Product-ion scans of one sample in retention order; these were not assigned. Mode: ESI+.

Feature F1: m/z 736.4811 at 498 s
87.0510	2
103.0457	2
115.0817	2
117.0967	6
157.1087	3
157.1289	2
175.1368	3
186.1286	2
233.1776	3
313.2019	1
331.2135	2
389.2552	2
405.2144	2
447.2956	2
463.2534	1
505.3397	1
521.2957	2
579.3402	2
637.3816	2
695.4233	2
707.4761	2
736.4800	100

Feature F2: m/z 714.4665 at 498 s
87.0524	1
99.0867	2
103.0458	3
108.0936	2
117.0969	6
147.0707	1
157.1101	2
175.1384	3
186.1300	3
233.1816	3
361.1889	2
389.2578	2
419.2256	2
447.2972	2
477.2741	2
505.3412	2
535.3102	2
593.3548	2
651.3953	2
685.4655	1
709.4325	2
714.4666	100

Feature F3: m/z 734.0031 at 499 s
99.0877	34
103.0451	50
115.0825	36
117.0968	100
157.1094	49
157.1284	33
175.1382	81
176.1403	32
186.1296	43
233.1796	76
313.2005	35
347.1714	37
389.2545	40
447.2898	34
463.2512	35
579.3367	45
637.3790	44
695.4242	53
707.4783	39
707.9787	28
730.4879	68
730.9863	37

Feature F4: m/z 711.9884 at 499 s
87.0508	36
99.0858	28
103.0455	26
115.0813	29
117.0981	100
157.1265	32
175.1384	82
186.1301	32
233.1814	59
331.2130	23
361.1841	25
389.2542	31
419.2299	29
447.2963	29
477.2734	27
535.3089	39
593.3456	34
651.3906	33
685.4612	27
708.4682	31
709.4384	28
710.4421	25

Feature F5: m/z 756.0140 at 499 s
87.0510	11
99.0861	13
115.0804	8
117.0977	45
157.1100	14
157.1266	11
175.1372	52
186.1305	17
233.1772	19
313.2035	9
333.1518	9
389.2522	15
391.1917	8
447.2879	11
623.3594	11
681.4022	12
739.4533	18
740.4448	8
752.0042	28
752.5076	100
753.0078	55
753.4996	21

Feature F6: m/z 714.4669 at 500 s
99.0871	2
103.0455	2
115.0807	2
117.0967	4
157.1090	2
175.1380	5
186.1295	2
233.1782	3
313.2012	1
331.2144	1
361.1908	2
371.2435	1
389.2533	2
419.2281	2
447.2917	2
477.2690	2
535.3169	1
536.3192	1
593.3511	1
651.3986	2
709.4340	2
714.4664	100

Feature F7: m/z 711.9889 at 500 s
87.0518	29
103.0446	27
115.0818	25
117.0972	100
157.1107	20
157.1270	22
175.1375	68
186.1277	32
205.1142	19
233.1780	24
331.2153	19
361.1850	23
389.2520	31
419.2296	27
447.2946	31
535.3077	21
593.3503	25
651.3903	19
708.4742	35
708.7886	28
709.1228	24
709.4387	43

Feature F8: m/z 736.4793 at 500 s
87.0516	2
103.0443	2
117.0966	7
157.1096	3
157.1300	2
175.1383	5
186.1289	3
233.1809	3
313.2047	2
347.1672	1
389.2502	3
405.2087	2
447.2949	2
463.2523	2
505.3356	1
521.2921	1
579.3358	2
637.3782	2
695.4241	3
696.4293	2
707.4831	2
736.4787	100

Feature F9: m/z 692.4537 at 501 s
115.0837	2
117.0970	6
157.1099	2
157.1276	2
175.1365	4
186.1271	2
233.1788	4
313.2003	2
371.2408	2
375.2044	2
389.2522	3
433.2452	2
447.2927	2
491.2927	2
505.3391	1
549.3284	2
607.3585	1
663.4474	2
665.4091	2
689.4509	2
689.7565	1
692.4512	100

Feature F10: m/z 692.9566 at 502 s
87.0521	2
99.0885	2
103.0432	2
115.0812	2
117.0964	7
157.1261	4
175.1383	6
313.2026	2
331.2133	2
375.2001	3
389.2517	4
429.2815	2
433.2449	3
447.2905	2
491.2848	3
549.3306	3
563.3845	2
607.3632	4
663.4462	2
663.9524	2
665.4098	3
692.9554	100

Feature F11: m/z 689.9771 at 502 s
87.0500	23
99.0881	38
115.0807	24
117.0977	100
157.1084	24
157.1287	29
175.1378	81
186.1298	27
233.1773	24
317.1553	22
375.1994	38
389.2547	47
433.2411	32
447.2928	24
491.2857	21
549.3323	31
607.3621	23
630.0795	27
630.4190	27
665.4094	41
666.4131	21
686.4585	37

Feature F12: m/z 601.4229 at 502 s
87.0500	20
89.0689	23
117.0981	100
157.1155	19
175.1385	59
233.1829	21
313.2033	36
331.2148	45
371.2442	20
389.2540	69
404.2297	17
447.2939	65
503.3197	16
505.3443	22
506.3379	23
563.3788	33
598.3434	17
598.6957	20
599.0349	21
599.3821	33
599.6867	36

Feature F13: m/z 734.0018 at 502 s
99.0876	15
103.0466	6
115.0805	8
117.0961	38
131.0772	9
133.0899	6
157.1272	10
175.1384	31
306.2801	12
331.2166	8
405.2142	8
447.2956	13
448.3027	6
463.2477	7
505.3360	13
563.3787	7
695.4174	9
707.4678	6
729.9911	31
730.4954	100
730.9948	43
731.4921	14

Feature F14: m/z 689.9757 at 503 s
103.0452	35
115.0801	21
117.0976	100
157.1242	17
175.1361	48
233.1758	23
313.2043	26
331.2104	19
375.2083	21
389.2568	16
433.2441	38
447.2961	18
491.2838	28
492.2900	18
549.3261	20
607.3756	27
630.0763	17
630.4174	18
663.9570	18
665.4131	35
686.4639	38
686.9606	29

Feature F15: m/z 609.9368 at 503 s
99.0872	11
109.1068	12
117.0976	32
133.0913	11
135.1220	16
163.1529	14
175.1387	34
179.1838	16
189.1689	14
285.2594	17
313.1981	12
331.2113	12
369.3548	100
370.3599	27
389.2539	25
447.2935	19
505.3340	15
606.3915	27
606.7198	19
606.8919	15
607.0479	14
607.4026	16

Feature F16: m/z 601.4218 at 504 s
99.0863	22
117.0970	100
133.0912	29
157.1052	20
175.1378	34
177.1186	31
313.2017	30
331.2109	51
371.2419	32
389.2538	73
447.2942	91
448.3010	32
481.2661	25
505.3379	65
506.3407	22
539.3038	38
563.3759	42
598.3523	25
598.3895	22
598.7078	39
599.3680	29
599.6943	22

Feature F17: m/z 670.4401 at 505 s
87.0509	3
99.0873	2
115.0804	2
117.0609	2
117.0963	6
175.1358	4
177.1220	2
186.1337	2
233.1735	2
331.2127	3
389.2115	2
389.2628	2
447.2664	2
505.3014	3
563.3525	3
621.3853	2
641.4313	3
641.9380	3
667.7318	2
668.3925	2
668.7390	2
670.4395	100

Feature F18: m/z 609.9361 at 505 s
99.0855	18
109.1071	18
117.0970	52
135.1223	20
149.1367	25
157.1257	18
175.1385	62
189.1653	21
203.1836	17
313.1991	26
331.2148	27
369.3588	100
370.3593	34
371.2420	20
389.2560	42
447.2934	25
505.3338	35
563.3798	24
606.3913	30
606.7222	27
606.9044	22
607.3838	17

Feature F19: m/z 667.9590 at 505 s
87.0500	16
108.0918	23
117.0612	17
117.0955	66
175.1377	54
313.2012	29
331.2116	20
389.2237	22
389.2491	29
447.2654	26
505.2985	27
563.3648	16
606.0676	19
641.4381	31
641.9361	26
664.4693	28
664.7593	93
665.1013	100
665.4287	60
665.7681	52
666.0997	23
666.4167	36

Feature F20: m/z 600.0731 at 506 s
89.0648	37
99.0873	45
115.0819	43
117.0970	92
133.0908	30
157.1278	32
175.1375	88
233.1750	30
255.1588	30
313.2007	74
331.2106	33
389.2544	100
429.2852	30
447.2952	69
505.3384	60
539.3062	31
542.3386	26
563.3779	45
576.6982	27
597.0391	26
597.3492	55
598.3499	37

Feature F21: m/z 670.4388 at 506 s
115.0815	2
117.0598	2
117.0961	5
133.0899	1
175.1378	5
177.1211	1
233.1792	3
255.1628	2
313.2054	1
389.2206	2
389.2513	2
447.2569	2
447.2972	3
505.2902	2
505.3303	2
563.3416	2
621.3791	3
641.4316	2
641.9396	2
668.0669	2
668.4039	2
670.4393	100

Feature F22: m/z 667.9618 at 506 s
87.0521	17
115.0799	17
117.0605	20
117.0965	43
157.1068	13
175.1382	28
210.0469	13
233.1802	16
389.2192	23
389.2475	22
447.2575	15
505.2927	14
505.3348	15
641.4339	29
641.9334	14
664.4516	24
664.7682	97
664.9536	18
665.0988	100
665.4352	87
665.7614	22
666.1045	20

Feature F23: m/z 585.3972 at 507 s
117.0970	100
133.0899	38
175.1380	53
233.1761	41
313.2016	84
331.2097	46
371.2402	48
389.2519	93
429.2914	39
447.2925	70
451.2256	34
487.3250	36
495.2745	69
505.3339	54
520.3228	47
549.3452	63
553.3183	35
562.0301	43
563.3782	53
582.3507	38
583.3425	35
583.3932	64

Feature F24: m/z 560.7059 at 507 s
117.0967	27
175.1376	12
233.1774	7
313.1987	10
331.2093	15
363.1712	9
389.2528	22
390.2550	8
429.2782	7
445.2706	7
447.2948	26
479.2446	9
505.3355	13
509.2902	8
557.3590	46
557.7044	67
558.0327	42
558.3630	26
559.0518	7
559.1306	100

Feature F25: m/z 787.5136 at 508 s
87.0499	2
99.0861	3
103.0458	2
117.0966	8
157.1076	3
158.0786	2
175.1378	7
186.1293	3
233.1784	4
313.1978	2
331.2192	2
333.1593	2
371.2459	2
389.2566	3
391.1961	3
447.2942	3
505.3326	2
565.3196	2
623.3624	2
681.4043	3
739.4521	3
787.5132	100

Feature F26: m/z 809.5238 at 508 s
87.0502	2
99.0871	3
103.0461	2
115.0828	3
117.0967	9
157.1091	5
175.1382	8
180.0912	2
186.1286	4
233.1783	6
371.2448	2
377.1750	2
389.2525	3
447.2925	3
505.3329	2
551.3031	2
609.3456	2
667.3896	4
725.4288	4
783.4710	3
784.4728	2
809.5248	100

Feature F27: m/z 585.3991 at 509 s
99.0865	28
117.0977	100
133.0908	30
135.1236	31
157.1241	31
175.1381	90
177.1199	28
313.1965	33
331.2116	31
389.2530	94
404.2472	29
437.2363	31
447.3018	92
491.3085	27
495.2805	33
549.8522	28
563.3716	35
582.0438	41
582.3994	41
582.6989	49
582.8933	35
583.3898	26

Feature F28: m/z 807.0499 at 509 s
87.0506	17
99.0878	14
103.0447	13
108.0935	11
117.0973	57
157.1261	23
175.1382	40
180.0924	12
186.1279	28
233.1774	21
389.2535	16
435.2199	14
447.2942	18
609.3462	14
667.3904	18
725.4306	13
783.4694	17
803.0409	64
803.5369	100
804.0410	41
804.5369	13
805.5281	13

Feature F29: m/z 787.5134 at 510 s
87.0515	3
99.0870	3
103.0454	2
115.0815	3
117.0974	8
157.1077	3
157.1272	3
175.1388	7
186.1297	4
233.1781	4
313.1989	3
331.2141	3
389.2549	5
391.1924	3
447.2952	3
505.3369	3
507.2759	2
565.3177	2
623.3631	3
681.4073	3
739.4424	3
787.5137	100

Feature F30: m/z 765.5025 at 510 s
87.0519	2
99.0864	3
103.0452	2
117.0970	9
157.1126	2
157.1264	3
175.1379	6
186.1278	5
233.1774	4
313.2019	2
331.2112	3
389.2508	4
405.2101	3
447.2964	3
463.2494	2
505.3351	2
521.2933	2
579.3338	2
637.3756	3
695.4189	2
753.4593	2
765.4999	100

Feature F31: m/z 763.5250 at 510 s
99.0863	31
103.0461	32
108.0927	22
117.0970	100
157.1101	23
157.1282	42
175.1370	75
186.1298	45
215.1509	26
233.1797	51
255.1623	23
389.2537	36
447.2906	40
463.2531	31
505.3370	25
579.3326	22
621.4268	21
637.3839	22
736.5031	23
737.5134	22
753.4675	39
754.4694	22

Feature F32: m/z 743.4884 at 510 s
81.0379	2
87.0509	2
99.0888	2
103.0448	2
115.0821	2
117.0972	8
157.1111	3
157.1258	2
175.1370	4
186.1299	3
233.1792	3
331.2166	2
389.2543	3
419.2289	2
447.2940	3
477.2683	2
505.3342	2
535.3116	2
593.3499	2
651.3911	2
709.4364	2
743.4877	100

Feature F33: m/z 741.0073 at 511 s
87.0500	18
99.0880	26
103.0435	28
108.0940	31
115.0827	29
117.0970	100
157.1279	33
175.1382	63
186.1311	18
205.1118	19
233.1770	52
313.2014	20
361.1862	22
389.2498	31
419.2281	22
447.2957	37
477.2726	21
535.3078	20
593.3525	26
651.3983	20
709.4345	28
737.4823	51

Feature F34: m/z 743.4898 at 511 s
87.0511	2
99.0868	4
103.0445	2
117.0965	6
157.1081	2
157.1259	3
175.1384	4
186.1290	3
215.1485	2
233.1791	2
313.2029	2
361.1859	2
389.2561	3
419.2281	3
447.2937	3
477.2661	2
505.3348	2
535.3087	2
593.3577	2
651.3948	2
709.4381	3
743.4855	100

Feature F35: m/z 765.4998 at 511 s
103.0442	2
115.0807	2
117.0976	6
157.1085	4
157.1277	3
175.1379	8
186.1301	3
233.1787	5
313.2017	3
331.2106	2
389.2505	3
405.2113	2
447.2937	3
463.2521	2
505.3375	2
579.3360	3
621.4263	2
637.3761	3
695.4213	3
753.4603	3
754.4662	2
765.4979	100

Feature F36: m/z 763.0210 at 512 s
87.0517	26
99.0847	30
103.0453	56
115.0816	29
117.0968	87
157.1084	28
157.1293	33
175.1387	100
186.1284	30
233.1777	60
313.2029	36
331.2124	25
389.2532	41
447.2941	41
505.3395	44
563.3760	30
637.3809	25
695.4222	33
753.4646	41
759.0051	30
759.5078	82
760.0059	47

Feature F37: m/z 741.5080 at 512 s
87.0512	25
99.0878	24
103.0455	25
108.0923	26
117.0962	100
157.1102	20
157.1286	30
175.1368	92
186.1291	29
233.1788	50
313.2022	22
331.2098	24
389.2496	43
419.2244	33
447.2953	42
477.2679	40
505.3408	26
535.3129	42
593.3482	32
651.3975	26
709.4344	36
739.4561	27

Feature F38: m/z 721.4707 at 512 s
87.0521	3
99.0861	2
103.0444	2
115.0811	3
117.0978	5
157.1083	3
157.1267	2
175.1369	5
186.1279	2
233.1773	2
389.2530	2
433.2420	3
447.2949	2
491.2803	2
505.3376	2
549.3220	3
607.3702	2
665.4150	3
718.1111	2
718.4543	2
718.7877	2
721.4722	100

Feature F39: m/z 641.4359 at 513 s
99.0862	2
115.0804	3
117.0969	8
133.0902	2
175.1380	6
186.1286	2
233.1761	2
255.1584	2
313.2044	3
331.2100	3
371.2406	2
389.2590	6
447.2937	5
505.3385	4
563.3751	4
580.7222	3
581.0647	2
621.4172	3
638.3885	2
639.0494	2
639.4022	2
641.4353	100

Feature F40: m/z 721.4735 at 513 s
99.0877	2
103.0447	2
117.0970	6
157.1101	2
157.1275	2
175.1374	6
177.1202	1
186.1295	2
233.1773	3
313.2046	1
375.1993	2
389.2538	2
433.2439	2
447.2933	2
491.2867	2
505.3322	2
549.3253	2
607.3682	2
665.4145	3
666.4236	2
718.7859	2
721.4749	100

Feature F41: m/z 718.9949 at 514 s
87.0508	17
103.0449	43
108.0942	22
115.0828	21
117.0976	100
157.1105	25
157.1272	36
175.1382	60
186.1300	15
233.1775	34
331.2112	16
375.2003	22
389.2479	19
433.2455	17
447.2972	25
491.2840	20
505.3378	19
549.3311	25
607.3675	24
665.4074	24
666.4130	15
715.4760	29

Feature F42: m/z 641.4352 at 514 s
117.0986	7
157.1305	2
175.1383	6
177.1193	1
233.1804	3
255.1549	1
313.2041	2
331.2151	3
371.2363	2
389.2544	7
429.2850	2
447.2935	6
448.3014	2
505.3335	6
563.3799	4
580.7287	1
581.0566	1
621.4175	4
622.4261	1
638.3825	3
638.7073	1
641.4377	100

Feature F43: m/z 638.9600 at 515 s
108.0939	6
115.0813	6
117.0969	30
157.1073	7
157.1265	6
175.1375	18
233.1799	12
313.2022	9
331.2100	11
389.2510	13
447.2956	23
505.3413	13
506.3340	6
545.3659	6
563.3782	11
581.0469	7
621.4210	9
635.4164	78
635.7505	100
636.0820	79
636.4127	36
636.7552	17

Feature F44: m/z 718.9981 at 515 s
99.0871	34
103.0459	22
115.0818	31
117.0974	94
133.0929	26
157.1280	28
175.1391	100
233.1807	32
331.2104	29
375.2014	44
389.2568	32
433.2430	35
447.2976	33
491.2847	23
549.3270	45
607.3670	28
658.7759	25
665.4070	30
715.4814	68
715.9752	44
716.4794	31
716.7579	29

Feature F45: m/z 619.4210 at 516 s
87.0500	42
89.0667	29
99.0864	30
115.0811	32
117.0961	100
133.0902	26
157.1285	26
175.1377	46
177.1173	24
313.1983	52
389.2502	75
397.2280	23
447.2912	59
481.2596	24
484.2953	25
505.3299	46
513.8241	26
563.3713	37
571.3606	25
597.3434	46
616.0590	25
616.3818	27

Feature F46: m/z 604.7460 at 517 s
87.0522	28
115.0800	26
117.0974	82
133.0913	53
157.1085	36
175.1368	76
233.1755	25
313.2018	33
331.2132	35
369.3518	42
389.2533	72
429.2807	31
437.2336	25
447.2934	100
448.2960	30
491.3026	27
491.8034	27
495.2794	37
505.3337	51
506.3353	34
553.3178	27
563.3713	40

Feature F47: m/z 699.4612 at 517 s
87.0500	3
99.0870	3
108.0918	2
115.0824	2
117.0965	8
157.1289	2
175.1384	6
177.1148	2
186.1265	2
233.1780	2
389.2205	2
389.2507	2
447.2889	3
448.2643	2
505.3035	4
639.4266	3
679.4246	3
696.4482	3
697.0822	3
697.4280	2
697.7546	3
699.4594	100

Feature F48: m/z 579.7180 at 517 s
89.0661	17
117.0968	51
175.1391	29
233.1790	11
313.2054	32
331.2128	17
363.1651	18
389.2550	19
421.2036	11
425.2468	13
447.2926	41
448.2961	11
454.7606	13
479.2456	13
483.2838	15
505.3282	16
537.2820	16
576.7131	100
577.0402	93
577.2800	19
577.3806	83
577.7155	24

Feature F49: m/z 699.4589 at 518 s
99.0867	3
117.0965	5
133.0894	3
157.1275	2
175.1378	5
233.1783	3
389.2169	2
389.2491	3
447.2625	3
447.2943	3
477.3077	2
505.2998	2
505.3334	2
563.3400	3
563.3699	3
621.3781	2
639.4236	2
639.7573	2
670.4540	3
679.4233	3
697.0876	2
699.4584	100

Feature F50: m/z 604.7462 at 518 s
99.0897	28
115.0812	28
117.0964	87
133.0927	46
157.1068	27
175.1379	83
186.1301	29
233.1810	34
313.2018	31
331.2128	49
371.2389	31
389.2538	100
390.2643	32
404.2384	42
433.2625	38
437.2333	40
447.2903	97
448.3017	31
505.3334	73
549.3429	34
563.3771	27
601.3882	31

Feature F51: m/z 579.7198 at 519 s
81.0400	7
117.0960	20
175.1382	11
313.2022	10
331.2145	11
363.1614	11
371.2464	11
389.2538	13
393.2119	7
421.2074	8
447.2957	16
448.2977	7
483.2850	7
505.3362	9
563.3725	10
564.3857	7
576.7088	100
577.0456	84
577.2758	9
577.3812	61
577.7155	27
578.0455	7

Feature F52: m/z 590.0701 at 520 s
117.0962	85
133.0918	55
175.1373	71
177.1169	31
233.1792	40
313.2018	77
331.2106	52
371.2418	38
387.2344	42
389.2553	72
393.2105	78
407.1901	35
447.2928	99
451.2485	34
469.7887	32
505.3353	100
506.3458	32
509.2973	40
563.3762	47
564.3859	32
567.3285	39
587.0456	31

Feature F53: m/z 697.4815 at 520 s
115.0808	44
117.0975	100
133.0932	35
157.1286	43
175.1378	96
177.1181	33
186.1267	33
233.1768	33
313.2014	54
389.2172	41
389.2503	49
447.2939	70
505.3020	45
505.3352	53
563.3410	52
621.3779	33
639.7754	34
640.0960	32
670.4608	43
679.4440	49
693.9764	45
694.4341	37

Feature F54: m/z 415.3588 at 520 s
95.0926	5
111.1216	4
151.0808	100
152.0838	13
177.0963	12
191.1112	22
192.1172	5

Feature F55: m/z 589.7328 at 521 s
89.0663	24
99.0861	37
115.0829	26
117.0959	100
133.0913	66
157.1281	24
175.1384	38
313.2012	43
324.1857	23
331.2113	30
343.1702	36
371.2421	53
389.2490	74
393.2110	48
447.2952	88
448.2946	23
505.3376	61
563.3774	46
567.3388	44
586.3739	41
586.7148	28
587.5500	28

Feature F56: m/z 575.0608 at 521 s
117.0972	62
133.0914	33
175.1381	55
177.1170	37
233.1789	38
255.1649	33
313.1984	33
331.2115	40
349.1861	36
371.2418	54
389.2469	71
390.2526	28
407.2213	26
445.2738	30
447.2929	100
465.2667	44
505.3351	39
506.3295	27
523.3104	27
563.3748	44
573.3676	33
573.4390	27

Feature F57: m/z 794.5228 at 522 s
99.0871	3
103.0453	3
115.0824	2
117.0967	8
175.1376	7
186.1286	3
233.1801	3
313.2043	3
389.2519	4
405.2149	2
447.2939	3
463.2526	3
505.3385	4
563.3763	2
579.3326	2
637.3788	4
695.4223	2
753.4628	3
754.4719	2
791.5211	2
791.8477	3
794.5203	100

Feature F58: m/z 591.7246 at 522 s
81.0399	6
103.0462	6
115.0829	7
117.0964	14
133.0910	8
157.1291	6
175.1372	6
177.1183	5
313.2048	14
371.2437	6
382.2251	5
389.2551	15
393.2129	5
407.1936	7
447.2927	9
469.2895	7
505.3354	9
509.2939	6
563.3804	7
588.6951	7
589.0359	10
591.7230	100

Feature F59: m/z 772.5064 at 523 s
99.0871	4
103.0455	3
108.0921	2
117.0965	9
157.1085	2
157.1279	3
175.1371	6
186.1287	5
233.1792	4
313.2014	2
331.2115	2
371.2428	2
389.2539	5
419.2265	3
447.2952	5
477.2665	3
563.3800	2
593.3510	3
651.3935	3
709.4329	3
767.4766	2
772.5072	100

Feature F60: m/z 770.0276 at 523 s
99.0884	36
103.0464	45
115.0819	32
117.0973	100
157.1083	25
157.1247	27
175.1376	91
186.1309	38
233.1798	54
389.2508	37
419.2289	32
447.2929	36
477.2687	34
505.3346	23
535.3115	24
563.3818	25
593.3555	25
651.3904	30
709.4360	32
766.5157	56
767.0137	29
767.4717	49

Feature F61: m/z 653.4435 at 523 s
87.0520	43
99.0872	50
103.0475	33
115.0799	33
117.0964	100
133.0900	66
144.0832	40
157.1273	53
175.1365	35
233.1774	43
331.2086	37
389.2538	61
447.2944	79
505.3349	56
563.3741	33
595.7391	40
596.0746	30
641.3741	31
650.0862	36
650.4122	61
651.0759	33
651.4257	42

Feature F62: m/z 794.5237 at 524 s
99.0862	4
103.0458	4
108.0925	2
115.0815	3
117.0963	8
157.1091	5
175.1380	7
186.1296	2
233.1783	3
331.2155	2
389.2553	3
447.2941	3
463.2512	2
505.3351	3
563.3819	3
579.3373	2
637.3828	3
695.4189	4
753.4781	2
791.5005	2
791.8500	3
794.5219	100

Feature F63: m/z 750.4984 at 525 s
103.0451	3
108.0924	2
117.0970	7
157.1239	3
175.1382	8
186.1299	2
233.1803	3
313.2016	2
389.2541	4
433.2439	4
447.2951	4
491.2828	2
505.3362	3
549.3261	2
607.3674	3
665.4089	3
723.4520	2
747.4874	12
747.8184	16
748.1577	11
748.4886	4
750.4962	100

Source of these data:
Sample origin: Mus musculus
MS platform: impact
Method: LC-MS C18 positive ESI, maXis Impact
Extract: 50% methanol
Health: Chagas disease (infected)
Treatment: Trypanosoma cruzi infection (CL+Luc)
Material: feces
Time: day 14 post-infection
Latitude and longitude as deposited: 32.84 N, 117.26 W
Infection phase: post
Repository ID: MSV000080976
